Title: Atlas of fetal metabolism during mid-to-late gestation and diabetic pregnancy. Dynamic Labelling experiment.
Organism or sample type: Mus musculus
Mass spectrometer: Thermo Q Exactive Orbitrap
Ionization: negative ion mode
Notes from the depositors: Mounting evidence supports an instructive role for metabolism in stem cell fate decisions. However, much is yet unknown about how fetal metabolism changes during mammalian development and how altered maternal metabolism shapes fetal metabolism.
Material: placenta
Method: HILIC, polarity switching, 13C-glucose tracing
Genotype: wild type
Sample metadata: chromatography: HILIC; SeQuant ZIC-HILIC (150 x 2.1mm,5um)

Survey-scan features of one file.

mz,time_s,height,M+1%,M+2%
363.0186,588,3.4e4,-,-
300.9778,588,3.3e4,-,-
343.0187,588,3.1e4,-,-
600.1268,588,2.9e4,-,-
360.0082,588,2.8e4,-,-
192.9102,588,2.7e4,-,-
318.9884,588,2.6e4,-,-
196.9019,588,2.2e4,-,-
117.9273,588,2.1e4,-,-
175.9452,588,1.8e4,-,-
302.9853,588,1.8e4,-,-
265.9723,592,1.4e5,-,-
282.0281,592,1.1e5,-,-
244.9515,592,1.0e5,-,-
199.0000,592,1.0e5,-,-
166.9737,592,7.2e4,-,-
445.0139,592,6.8e4,-,-
448.0239,592,5.5e4,-,-
138.9787,592,4.9e4,-,-
212.9536,592,3.7e4,-,-
385.0003,592,3.6e4,-,-
294.0279,592,3.4e4,-,-
381.9902,592,3.3e4,-,-
330.9009,592,3.0e4,-,-
340.0083,592,2.7e4,-,-
200.0035,592,2.7e4,-,-
373.0989,592,2.6e4,-,-
140.9852,592,2.6e4,-,-
162.9674,592,2.4e4,-,-
314.9646,592,2.2e4,-,-
260.1239,592,2.2e4,-,-
235.9121,592,2.1e4,-,-
332.1090,592,1.9e4,-,-
250.0380,592,1.5e4,-,-
209.0292,595,1.9e5,-,-
340.9391,595,1.4e5,-,-
349.0530,595,6.2e4,-,-
316.0333,595,5.7e4,-,-
343.9494,595,5.0e4,-,-
370.9774,595,4.2e4,-,-
